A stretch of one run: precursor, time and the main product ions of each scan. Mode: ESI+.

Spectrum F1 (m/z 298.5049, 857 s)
Peak m/z  rel_int
125.1472  23
128.9905  37
157.1778  31
177.1469  25
208.8029  21
223.1628  48
239.2093  26
252.2093  50
252.8490  50
254.7806  18
255.0594  100
265.1463  31
266.1783  26
279.0393  38
279.2160  29
280.2397  24
280.9729  36
281.1378  18

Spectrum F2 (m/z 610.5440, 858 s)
Peak m/z  rel_int
269.0037  15
269.9951  3
270.9326  3
284.9814  11
285.9749  3
355.0399  100
356.0013  25
357.0249  11
371.0518  6
535.3612  3

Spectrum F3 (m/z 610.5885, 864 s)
Peak m/z  rel_int
266.9218  2
268.9609  11
269.9236  2
285.0137  10
285.9709  2
355.0281  100
356.0391  27
357.0667  13
414.9745  3
593.2738  2

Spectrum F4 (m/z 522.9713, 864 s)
Peak m/z  rel_int
190.8661  5
268.2557  7
270.3250  100
271.2771  19
279.1481  5
296.3296  12
299.3352  10
300.2731  10
311.2242  6
381.2098  6
395.2379  6
433.2101  5
449.4012  5
477.2790  6
503.2584  8
504.3827  19
505.3746  14
507.2554  8

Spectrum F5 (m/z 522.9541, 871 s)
Peak m/z  rel_int
268.2060  10
269.2176  12
270.3099  93
271.3312  15
298.3683  100
299.3463  18
393.3001  16
394.2339  9
409.3443  12
411.3253  27
465.3896  12
477.3371  9
486.2731  14
503.3573  20
504.3027  36
505.3181  49
506.3246  20
507.4015  35

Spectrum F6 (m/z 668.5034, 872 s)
Peak m/z  rel_int
221.1088  5
283.3129  32
284.3320  6
309.3462  8
311.3196  41
312.2720  6
325.4017  8
327.2023  17
537.3508  100
538.3302  34
593.4247  17
594.4395  11
610.3314  7
631.4321  6
648.4131  6
649.3220  7
650.2881  5
651.4029  10

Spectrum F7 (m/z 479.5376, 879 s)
Peak m/z  rel_int
177.1780  7
197.0558  40
253.0057  6
259.1469  6
285.2406  11
325.0915  12
354.3972  6
406.7719  12
427.1787  17
429.3341  7
433.4019  10
434.3050  11
461.3224  89
461.9467  8
462.3042  59
462.9112  21
463.3430  100
464.4315  11

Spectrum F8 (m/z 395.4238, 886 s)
Peak m/z  rel_int
199.0753  5
223.1296  5
241.1616  5
251.1354  6
269.1499  5
293.1456  10
302.2001  4
307.2003  7
311.1998  28
325.2015  8
345.3024  7
348.2127  5
349.2928  5
376.2093  11
376.7443  6
376.9261  10
377.2741  100
378.3262  9

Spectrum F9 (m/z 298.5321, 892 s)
Peak m/z  rel_int
120.9595  20
133.0235  57
138.9589  34
175.1641  22
186.9911  45
201.1151  17
221.0842  23
222.9283  24
241.0848  18
242.0566  25
246.1155  20
253.1791  100
259.0843  17
263.1786  25
268.3042  47
271.3031  30
279.1728  61
280.1801  75

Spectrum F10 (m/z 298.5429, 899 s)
Peak m/z  rel_int
135.1467  71
142.0212  30
152.9594  100
159.0220  48
175.9275  24
179.1472  30
189.1468  49
190.8069  36
199.1153  24
230.2094  40
240.2095  35
241.0518  57
243.1156  28
251.1475  39
252.8594  32
269.0530  83
279.2405  25
281.2197  56

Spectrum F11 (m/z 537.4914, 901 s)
Peak m/z  rel_int
197.0497  24
213.1149  14
255.1312  100
283.1757  13
285.2404  8
377.3295  10
391.1174  8
401.3360  26
463.2487  9
467.3062  11
477.3763  16
491.3340  29
497.2034  11
502.3365  8
518.5247  16
519.3360  35
520.1555  23
521.2771  39

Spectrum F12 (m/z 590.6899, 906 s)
Peak m/z  rel_int
323.2982  100
324.3317  25
572.4377  9
573.2853  94
574.2362  25

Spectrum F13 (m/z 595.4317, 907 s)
Peak m/z  rel_int
185.0948  3
213.0853  4
255.1392  30
256.1252  3
271.1290  21
272.1406  5
273.1058  2
311.1211  3
313.1789  100
314.1405  19
339.2463  2
341.1941  2
396.2643  6
576.0632  2
576.4212  10
577.0148  2
577.3054  2
579.3231  4

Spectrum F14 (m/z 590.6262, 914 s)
Peak m/z  rel_int
255.2747  6
283.2213  3
284.3305  2
309.3597  2
323.2974  100
324.3003  29
363.3640  2
439.3611  3
447.2030  2
517.3920  4
572.3873  11
573.2661  100
573.9620  10
574.3134  15
574.9822  5

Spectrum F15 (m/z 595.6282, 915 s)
Peak m/z  rel_int
255.1420  26
256.0783  5
271.1222  23
272.1306  3
273.2752  3
313.1843  100
314.1758  18
379.2272  4
479.4503  2
537.2520  2
576.4845  5
577.1987  7
577.3641  3
578.1772  3
578.6617  4
579.3581  15
585.6931  3

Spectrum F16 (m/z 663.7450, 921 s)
Peak m/z  rel_int
489.4063  4
495.2833  30
496.2929  19
497.2643  4
551.3096  82
552.2504  35
553.3175  6
607.3352  100
608.2918  28

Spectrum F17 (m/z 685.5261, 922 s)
Peak m/z  rel_int
298.9727  25
405.1479  17
429.0071  29
430.0248  28
445.1536  17
471.2421  16
494.5092  16
515.3956  100
521.7412  15
565.5533  18
571.7719  37
587.3343  17
616.5219  19
666.2579  32
668.3608  36
669.4049  59
674.0564  52
677.1196  19

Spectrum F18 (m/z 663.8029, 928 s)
Peak m/z  rel_int
495.2917  24
496.3200  15
497.3151  6
551.2808  76
552.2954  38
553.3187  8
607.3430  100
608.2950  27

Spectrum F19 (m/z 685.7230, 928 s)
Peak m/z  rel_int
267.0217  40
329.0529  46
331.0839  38
367.3031  100
410.3030  45
418.8683  40
448.3972  44
513.1786  84
537.0843  59
553.2096  47
609.2729  80
615.3820  38
641.4035  74
643.8083  48
647.4910  58
649.3969  38
667.3434  42
668.2195  61

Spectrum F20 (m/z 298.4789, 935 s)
Peak m/z  rel_int
100.0820  13
123.1462  17
169.0217  12
181.1156  34
193.0221  34
206.9600  94
212.2720  20
220.2724  21
223.1775  12
261.0845  30
263.0845  15
268.3032  25
270.2406  14
278.2404  18
278.9285  74
279.9987  33
280.2191  100
281.0530  16

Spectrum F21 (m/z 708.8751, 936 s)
Peak m/z  rel_int
227.2649  4
551.3149  4
552.3008  3
607.3248  30
608.3289  15
641.4839  16
663.4031  100
664.3572  34

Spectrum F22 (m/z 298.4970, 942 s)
Peak m/z  rel_int
107.0800  9
109.0915  35
112.0201  12
133.1411  34
174.9120  56
183.0841  11
195.2382  11
196.1767  6
197.9907  16
198.2155  12
209.0824  7
225.0214  13
235.9280  12
251.0712  5
269.2083  9
279.1984  100
280.1151  21
281.1886  43

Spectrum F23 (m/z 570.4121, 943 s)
Peak m/z  rel_int
177.0782  6
221.1455  4
271.0358  4
283.2404  9
315.1955  6
327.2508  6
371.1728  100
372.2266  19
411.3413  5
465.4216  5
523.3290  6
533.3053  11
534.3451  10
551.3922  13
552.2986  4
553.3617  97
554.3267  31
555.3353  6

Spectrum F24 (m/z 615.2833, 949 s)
Peak m/z  rel_int
202.0674  100
203.1347  6
281.2333  8
309.3379  6
357.0818  5
357.9404  3
359.2689  5
415.1983  22
416.1985  4
435.2765  75
436.2667  25
581.4792  3
596.4072  3
596.8774  3
597.0935  5
597.3918  17
598.2676  3
599.2500  6

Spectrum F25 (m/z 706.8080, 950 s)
Peak m/z  rel_int
233.1665  7
283.2733  7
291.0956  6
323.2883  100
324.3221  23
363.3758  11
377.3491  30
378.2669  6
381.3691  13
393.2778  7
551.3764  7
563.5059  10
607.3805  12
663.3406  20
688.4819  7
688.9328  12
689.4329  51
690.3439  13

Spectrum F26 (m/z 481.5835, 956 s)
Peak m/z  rel_int
283.1619  8
325.2202  14
326.2299  3
355.1967  100
356.2002  23
357.2167  3
453.2978  2
463.2270  3
465.3414  16
466.3274  5

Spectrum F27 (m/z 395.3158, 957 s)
Peak m/z  rel_int
195.0765  4
199.0685  2
213.1031  2
241.1489  4
251.1474  7
253.1618  3
269.1316  13
271.1646  3
293.2349  14
307.1683  5
311.1936  37
312.2152  8
325.2497  5
376.2094  3
377.2689  100
377.9161  3
378.2610  23
379.3566  4

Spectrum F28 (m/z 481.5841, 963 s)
Peak m/z  rel_int
176.9986  3
183.1775  2
239.1975  3
271.1844  4
283.1726  66
284.0940  5
315.1356  2
325.1895  13
355.1967  47
356.2413  9
357.2572  3
408.2953  2
435.3163  4
463.3568  13
464.3049  3
464.8333  9
465.2823  100
466.2796  14

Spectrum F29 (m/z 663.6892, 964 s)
Peak m/z  rel_int
297.1614  3
495.2381  34
496.2283  16
543.4149  4
551.2967  81
552.2953  32
553.3080  5
607.3066  100
608.2798  22

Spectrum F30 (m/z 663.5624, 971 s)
Peak m/z  rel_int
270.1852  4
283.2431  4
297.2892  4
495.2720  44
496.2959  24
497.2482  3
541.0237  4
543.3121  3
544.3321  4
551.2899  97
552.2793  45
553.2048  4
606.6729  3
607.3237  100
608.2753  27
609.2693  4
650.0399  3
650.6929  3

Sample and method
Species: Fungi
Acquired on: amaZon X
Preparation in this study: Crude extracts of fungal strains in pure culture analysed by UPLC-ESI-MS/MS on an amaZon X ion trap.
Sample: setting: root endosphere isolate; method: UPLC-ESI-MS/MS, amaZon X; material: crude extract of pure fungal culture
Dataset: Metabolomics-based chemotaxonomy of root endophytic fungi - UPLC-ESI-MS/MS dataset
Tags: Endophytes, Fungi
